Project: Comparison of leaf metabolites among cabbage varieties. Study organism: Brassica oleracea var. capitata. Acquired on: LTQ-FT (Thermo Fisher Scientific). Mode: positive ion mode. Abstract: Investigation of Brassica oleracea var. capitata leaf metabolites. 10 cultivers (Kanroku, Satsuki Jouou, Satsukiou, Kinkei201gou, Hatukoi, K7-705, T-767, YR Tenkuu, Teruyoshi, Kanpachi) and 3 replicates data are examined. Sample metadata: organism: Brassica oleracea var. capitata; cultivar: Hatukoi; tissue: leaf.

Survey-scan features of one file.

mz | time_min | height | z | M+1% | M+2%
382.029 | 19.27 | 1.7e4 | - | - | -
235.176 | 19.30 | 4.6e4 | - | - | -
225.076 | 19.33 | 5.5e4 | - | - | -
374.142 | 19.33 | 3.8e4 | - | - | -
404.151 | 19.33 | 3.6e4 | - | - | -
1003.475 | 19.33 | 2.7e4 | 2 | 79 | -
225.074 | 19.33 | 2.0e4 | - | - | -
790.236 | 19.33 | 1.5e4 | - | - | -
760.266 | 19.36 | 4.6e4 | - | - | -
538.191 | 19.36 | 3.4e4 | - | - | -
381.035 | 19.36 | 2.3e4 | - | - | -
995.402 | 19.36 | 2.0e4 | 1 | 72 | -
380.038 | 19.36 | 1.4e4 | - | - | -
308.000 | 19.36 | 1.2e4 | - | - | -
387.199 | 19.39 | 4.6e4 | - | - | -
374.135 | 19.43 | 1.5e4 | - | - | -
551.351 | 19.46 | 2.4e4 | - | - | -
198.185 | 19.46 | 1.1e4 | - | - | -
811.878 | 19.46 | 8.1e3 | - | - | -
378.039 | 19.51 | 4.1e4 | - | - | -
381.035 | 19.51 | 2.6e4 | - | - | -
142.097 | 19.51 | 8.0e3 | - | - | -
294.264 | 19.54 | 1.2e4 | - | - | -
469.339 | 19.54 | 8.0e3 | - | - | -
812.417 | 19.57 | 1.1e4 | - | - | -
266.232 | 19.61 | 5.1e4 | - | - | -
249.206 | 19.61 | 1.9e4 | - | - | -
610.305 | 19.61 | 8.3e3 | - | - | -
834.908 | 19.61 | 8.1e3 | - | - | -
540.612 | 19.68 | 5.2e4 | - | - | -
224.185 | 19.68 | 1.4e4 | - | - | -
294.264 | 19.68 | 1.0e4 | - | - | -
657.265 | 19.68 | 9.2e3 | - | - | -
308.000 | 19.73 | 1.5e4 | - | - | -
626.278 | 19.73 | 9.4e3 | - | - | -
930.366 | 19.76 | 1.2e4 | - | - | -
640.286 | 19.76 | 1.1e4 | - | - | -
199.029 | 19.76 | 9.6e3 | - | - | -
1148.757 | 19.76 | 8.5e3 | - | - | -
142.097 | 19.80 | 8.5e3 | - | - | -
381.035 | 19.83 | 2.0e4 | - | - | -
382.029 | 19.83 | 2.0e4 | - | - | -
224.185 | 19.83 | 1.4e4 | - | - | -
810.954 | 19.87 | 8.5e3 | - | - | -
556.105 | 19.90 | 3.0e4 | - | - | -
198.185 | 19.90 | 1.4e4 | - | - | -
1104.702 | 19.90 | 1.0e4 | - | - | -
391.135 | 19.95 | 2.6e4 | - | - | -
834.407 | 19.95 | 1.4e4 | - | - | -
487.192 | 19.99 | 5.1e4 | - | - | -
381.035 | 19.99 | 2.8e4 | - | - | -
470.165 | 19.99 | 2.8e4 | - | - | -
224.185 | 19.99 | 1.7e4 | - | - | -
812.418 | 19.99 | 1.3e4 | - | - | -
309.997 | 20.05 | 1.3e4 | - | - | -
324.207 | 20.05 | 9.8e3 | - | - | -
1102.621 | 20.05 | 7.7e3 | - | - | -
531.110 | 20.09 | 2.9e4 | - | - | -
380.038 | 20.09 | 1.4e4 | - | - | -
469.348 | 20.12 | 9.7e3 | - | - | -
223.511 | 20.18 | 8.1e3 | - | - | -
339.107 | 20.21 | 3.4e4 | - | - | -
551.212 | 20.24 | 2.9e4 | - | - | -
520.332 | 20.24 | 2.3e4 | - | - | -
308.000 | 20.28 | 1.1e4 | - | - | -
610.273 | 20.31 | 1.9e4 | - | - | -
541.281 | 20.31 | 1.7e4 | - | - | -
382.029 | 20.35 | 2.3e4 | - | - | -
195.087 | 20.35 | 8.0e3 | - | - | -
324.207 | 20.40 | 1.0e4 | - | - | -
341.126 | 20.43 | 1.3e4 | - | - | -
772.227 | 20.43 | 1.2e4 | - | - | -
341.131 | 20.46 | 1.9e4 | - | - | -
932.381 | 20.46 | 1.6e4 | - | - | -
308.000 | 20.46 | 1.2e4 | - | - | -
377.046 | 20.46 | 8.5e3 | - | - | -
251.081 | 20.50 | 1.4e4 | - | - | -
266.232 | 20.53 | 4.3e4 | - | - | -
249.206 | 20.56 | 1.3e4 | - | - | -
294.263 | 20.56 | 1.3e4 | - | - | -
1123.597 | 20.61 | 8.1e3 | - | - | -
376.042 | 20.64 | 3.8e4 | - | - | -
381.035 | 20.64 | 2.7e4 | - | - | -
654.260 | 20.64 | 1.9e4 | - | - | -
564.359 | 20.68 | 2.1e4 | - | - | -
382.029 | 20.68 | 1.9e4 | - | - | -
1121.730 | 20.68 | 1.2e4 | - | - | -
540.604 | 20.68 | 7.7e3 | - | - | -
540.243 | 20.71 | 3.3e4 | - | - | -
470.357 | 20.71 | 2.5e4 | - | - | -
198.185 | 20.71 | 1.2e4 | - | - | -
418.023 | 20.75 | 5.4e4 | - | - | -
224.185 | 20.75 | 1.6e4 | - | - | -
249.206 | 20.75 | 1.4e4 | - | - | -
380.038 | 20.75 | 1.3e4 | - | - | -
308.000 | 20.75 | 1.3e4 | - | - | -
834.407 | 20.75 | 1.1e4 | - | - | -
239.212 | 20.75 | 7.7e3 | - | - | -
812.418 | 20.78 | 1.1e4 | - | - | -
1132.736 | 20.78 | 9.6e3 | - | - | -
